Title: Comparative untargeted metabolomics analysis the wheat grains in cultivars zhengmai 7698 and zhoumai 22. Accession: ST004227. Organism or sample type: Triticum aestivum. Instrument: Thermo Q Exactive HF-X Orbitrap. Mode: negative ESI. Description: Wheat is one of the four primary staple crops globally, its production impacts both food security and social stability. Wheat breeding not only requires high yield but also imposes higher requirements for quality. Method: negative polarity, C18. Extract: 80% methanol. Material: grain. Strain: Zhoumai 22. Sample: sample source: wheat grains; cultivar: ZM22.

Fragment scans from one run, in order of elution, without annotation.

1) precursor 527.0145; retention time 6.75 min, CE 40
Intense (above 25% of base peak): 78.9178	80.9157	124.9669	165.9937 | Moderate (5-25%): 213.9879	214.0141	359.8317	527.0082

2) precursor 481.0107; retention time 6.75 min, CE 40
Intense (above 25% of base peak): 300.9925	401.0009	440.9919	460.9976	481.0114 | Moderate (5-25%): 86.9860	159.1142	168.0954	216.9898	255.2366	276.9918	312.9958	333.0010	352.9903	360.9973	368.1120	380.9848	421.0064

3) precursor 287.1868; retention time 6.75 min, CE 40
Intense (above 25% of base peak): 213.8696	241.1809	266.9901	287.1899 | Moderate (5-25%): 116.9958	141.0927	154.9935	170.9877	173.1347	178.9942	190.9933	206.9895	216.9889	218.9854	219.1391	220.9866	225.1856	226.9922	238.9964	241.1244	243.1032	243.1398	247.0000	259.1314 | Faint (below 5%): 176.9966	192.9904	207.1761	269.2150

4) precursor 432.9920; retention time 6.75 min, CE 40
Intense (above 25% of base peak): 240.9921	276.9944	300.9930	312.9953	324.9951	333.0002	352.9944	373.0008	392.9955	413.0044 | Moderate (5-25%): 152.9962	216.9917	228.9898	264.9916	266.9903	268.9857	278.9899	302.9887	304.9867	306.9832	308.9985	312.2285	326.9904	329.0118	344.9894	361.2913	364.9893	383.3778

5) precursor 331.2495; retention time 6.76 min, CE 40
Intense (above 25% of base peak): 290.9912	331.2537 | Moderate (5-25%): 185.1181	215.1289	271.0003	310.9914	313.2387 | Faint (below 5%): 128.9963	143.1080	166.9935	178.9938	202.9948	207.1017	214.9954	216.9917	240.9889	242.9892	244.9872	250.9974	262.9966	263.1685	264.9934	266.9895	282.9845	287.1661	300.9901	302.9924	313.1827

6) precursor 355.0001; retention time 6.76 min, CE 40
Intense (above 25% of base peak): 266.9854	287.1303	294.9857	314.9924	334.9898 | Moderate (5-25%): 154.9926	190.9925	216.9918	218.9857	219.1410	226.9951	228.9889	231.0070	240.9924	244.9857	247.0015	248.9983	254.9888	264.9930	268.9843	274.9940	279.1984	286.9970	287.0936	287.2230	300.9848	306.9835	326.9904

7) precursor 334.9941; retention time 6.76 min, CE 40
Intense (above 25% of base peak): 215.1179	228.9893	266.9854	294.9866	314.9931 | Moderate (5-25%): 108.9912	116.9958	154.9926	170.9896	178.9943	190.9941	216.9887	226.9958	240.9913	244.9870	247.0025	248.9984	264.9911	274.9980	301.0046 | Faint (below 5%): 199.0006	254.9891	306.9860

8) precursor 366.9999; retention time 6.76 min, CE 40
Intense (above 25% of base peak): 240.9893	278.9905	306.9880	326.9939	346.9997 | Moderate (5-25%): 92.9951	116.9957	178.9941	190.9943	199.0015	216.9912	219.0078	228.9913	235.0014	238.9957	250.9958	252.9894	256.9871	259.0029	266.9912	276.9921	286.9984	290.9893	291.2003	298.9940	301.0090	316.9875	338.9890

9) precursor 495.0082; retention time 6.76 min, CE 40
Intense (above 25% of base peak): 112.9846	213.9014	290.9530	414.9959	435.0024	455.0061	475.0003	495.0113 | Moderate (5-25%): 50.0473	86.9857	127.9006	158.9875	213.8298	213.8655	213.9413	222.9631	250.9958	300.9858	338.9897	350.9913	354.9920	367.0023	370.9967	374.9978	388.9884	394.9940

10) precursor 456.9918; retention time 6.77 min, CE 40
Intense (above 25% of base peak): 214.1490	214.1904	288.9948	290.9888	326.9900	336.9929	356.9987	368.9843	376.9937	388.9887	396.9897	416.9995	437.0005 | Moderate (5-25%): 174.9568	214.1160	214.2258	264.9932	300.9632	300.9985	302.9870	316.9880	318.9897	328.9951	330.9868	332.9951	347.0014	350.9909	422.1400

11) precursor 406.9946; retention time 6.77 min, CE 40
Intense (above 25% of base peak): 214.8335	290.9919	326.9928	346.9890	366.9942	386.9984 | Moderate (5-25%): 79.9570	92.9955	111.9685	116.9952	204.9893	240.9938	242.9879	250.9959	252.9911	259.0004	276.9932	280.9869	283.0015	286.9947	290.7935	298.9978	300.9838	307.0036	316.9901	318.9848	338.9881	340.9901

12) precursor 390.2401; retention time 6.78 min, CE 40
Intense (above 25% of base peak): 390.2401 | Moderate (5-25%): 175.0141	214.8588	248.1034	372.2294 | Faint (below 5%): 63.0702	78.0754	86.9272	100.0767	172.0518	186.0427	214.8325	232.0869	250.1667	289.1609	301.0071	302.9893	305.1746	341.9900	350.0188	370.0150	370.9938

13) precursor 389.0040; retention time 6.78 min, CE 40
Intense (above 25% of base peak): 204.9897	217.9803	252.9895	288.9879	300.9924	302.9911	308.9981	328.9943	340.9897	348.9986	368.9911 | Moderate (5-25%): 68.9948	92.9950	108.9908	142.9928	166.9933	220.9848	232.9856	240.9903	254.9860	272.9978	280.9862	282.9840	304.9877	306.8898	318.9867	321.0010

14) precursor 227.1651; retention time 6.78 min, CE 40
Intense (above 25% of base peak): 130.9827	158.9778	227.1652 | Moderate (5-25%): 102.9878	114.9877	140.9949	142.9934	178.9922	206.9899 | Faint (below 5%): 70.9981	86.9937	92.9957	128.9962	163.0003	166.9951	176.9972	181.0731	183.1409	187.0023	199.0017	207.0088	209.1192

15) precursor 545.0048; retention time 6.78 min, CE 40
Intense (above 25% of base peak): 59.0130	301.0062	464.9835	505.0258	525.0115	545.0092 | Moderate (5-25%): 70.8927	92.9952	132.1516	218.9643	247.0029	260.9972	352.8940	424.9947	444.9938

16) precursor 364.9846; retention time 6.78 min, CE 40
Intense (above 25% of base peak): 216.2539	228.9918	264.9931	266.9865	276.9934	278.9860	284.9996	297.0008	304.9905	316.9814	324.9980	344.9858 | Moderate (5-25%): 92.9952	116.9955	132.9808	132.9912	160.9767	167.2114	216.9909	228.9670	238.9942	240.9898	245.0057	248.9967	294.9839	301.0016	345.0163

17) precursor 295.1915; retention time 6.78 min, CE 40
Intense (above 25% of base peak): 158.9778	251.2018	295.1917 | Moderate (5-25%): 114.9887	130.9826	178.9919	216.2694	226.9955	227.1648	228.9892	244.9867	249.1481	254.9896	255.0152	266.9856	274.9977	277.1846 | Faint (below 5%): 164.9286	188.9971	197.0026	198.9998	206.9892	214.9950	216.2299	216.9914	226.9684	235.0036	247.0020

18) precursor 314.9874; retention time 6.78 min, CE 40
Intense (above 25% of base peak): 110.9746	228.9889	266.9854	294.9861 | Moderate (5-25%): 116.9954	124.0165	139.0391	149.0611	150.9552	178.9476	178.9648	178.9942	211.0003	216.9891	226.9917	244.9839	246.9993	247.2101	248.9967	254.9872	255.0114	264.9915	274.9984	300.9792 | Faint (below 5%): 108.9901	190.9937	313.2403

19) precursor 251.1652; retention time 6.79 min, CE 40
Intense (above 25% of base peak): 251.1653 | Moderate (5-25%): 112.9844	114.9888	116.9955	182.9891	190.9945	195.1385	202.9920	211.0001	223.1703	230.9893	231.0096	233.1554 | Faint (below 5%): 57.0336	147.0068	165.0933	174.0814	179.1078	191.0124	193.0885	203.0133	207.1048	207.1403	207.1772	210.9828	211.0179	223.0004	231.0299

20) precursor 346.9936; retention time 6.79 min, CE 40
Intense (above 25% of base peak): 306.9870	326.9944	346.9922 | Moderate (5-25%): 215.1823	215.2089	238.9949	240.9886	259.0020	278.9909	280.9834	286.9984	298.9979	300.9831 | Faint (below 5%): 92.9956	116.9955	140.9968	190.9940	194.9891	202.9952	228.9910	230.9882	239.0188	243.0090	256.9849	275.7202	276.9942	290.9905	303.1990

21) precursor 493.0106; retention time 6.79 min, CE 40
Intense (above 25% of base peak): 112.9849	161.0248	174.9570	301.0042	314.9897	324.9951	336.9990	364.9879	372.9961	392.9880	413.0025	433.0020	453.0030	473.0145 | Moderate (5-25%): 69.0553	119.0571	146.9610	152.9971	288.9377	320.3295	332.6611	352.9946	431.3992	444.9910

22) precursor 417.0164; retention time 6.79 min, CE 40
Intense (above 25% of base peak): 288.9893	290.9852	300.9936	328.9898	336.9974	349.2001	356.9910	376.9947	397.0014 | Moderate (5-25%): 92.9950	216.9915	240.9922	248.9974	252.9912	266.9889	272.9994	278.9909	286.9984	302.9926	306.9852	308.9984	310.9972	316.9897	326.9919	330.9861	349.1015	373.2461	399.0681

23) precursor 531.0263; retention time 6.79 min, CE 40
Intense (above 25% of base peak): 55.9127	59.0129	71.0134	102.9482	146.9385	167.9911	190.9296	213.7627	301.0009	326.9133	346.9942	364.9866	367.0082	430.9959	450.9964	471.0044	490.9973	511.0094

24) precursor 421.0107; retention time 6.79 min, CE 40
Intense (above 25% of base peak): 148.9560	215.0183	264.9932	284.9366	340.9950	352.9900	361.0055	380.9934	400.9974 | Moderate (5-25%): 108.9901	120.9619	155.0246	216.9457	226.9983	228.9919	266.9887	276.9930	290.9883	292.9872	300.9848	312.9935	314.9923	316.9869	321.0003	332.9983	349.7440	372.9936	374.2385

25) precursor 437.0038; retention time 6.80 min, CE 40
Intense (above 25% of base peak): 164.9286	356.9929	376.9965	396.9991	417.0005	437.0053 | Moderate (5-25%): 112.9855	136.9315	174.9568	216.9916	232.9160	240.9922	252.9934	266.9880	272.9991	288.9919	290.9922	300.9753	301.0087	302.9898	309.0017	316.9882	326.9902	328.9905	336.9968	368.9872	369.2312	391.1492

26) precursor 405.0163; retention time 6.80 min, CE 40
Intense (above 25% of base peak): 276.9942	278.9904	301.0039	324.9969	344.9985	364.9943	385.0003 | Moderate (5-25%): 92.9954	116.9957	148.9722	180.9925	204.9909	216.9904	228.9913	240.9929	252.9920	266.9884	268.9876	281.0037	288.9925	290.9901	296.9998	304.9898	316.9870	318.9866	334.9956	336.9933	356.9918

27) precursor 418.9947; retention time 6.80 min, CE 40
Intense (above 25% of base peak): 290.9917	338.9860	358.9906	373.3115	378.9913	399.0003 | Moderate (5-25%): 92.9954	178.9945	216.9906	241.2198	252.9914	264.9906	271.0033	272.9965	288.9906	292.9884	300.9812	302.9891	309.9862	311.0016	314.9911	318.9821	318.9889	330.9838	350.9945	351.2189	352.9897	378.9230

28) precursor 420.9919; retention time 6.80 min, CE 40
Intense (above 25% of base peak): 148.9558	213.8112	213.8373	264.9919	284.9357	300.9958	312.9962	314.9923	320.9998	340.9949	352.9917	360.9919	380.9912	400.9981 | Moderate (5-25%): 68.9950	89.0235	120.9619	132.9908	154.9935	216.9458	266.9898	276.9919	292.9877	302.9893	316.9870	335.0014	352.2591	354.9880

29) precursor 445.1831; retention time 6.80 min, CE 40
Intense (above 25% of base peak): 104.9538	112.9844	152.9963	214.2626	240.9339	273.1509	290.9901	300.9933	318.9847	324.9961	364.9937	376.9903	377.1987	384.9963	405.0023	424.9974 | Moderate (5-25%): 78.9587	110.9756	214.2249	228.9921	252.9917	276.9925	288.9931	331.1941	336.9932	338.9946	345.0016	356.9971

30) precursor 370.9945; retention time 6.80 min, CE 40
Intense (above 25% of base peak): 166.9231	216.9312	290.9933	302.9918	304.9881	330.9902	350.9954 | Moderate (5-25%): 92.9952	116.9958	128.9964	174.9575	214.9947	216.9058	216.9921	223.0303	234.9134	235.0021	241.2193	242.9883	254.9893	262.9977	264.9943	266.9882	271.0018	283.0028	311.0027	322.9973	342.2706
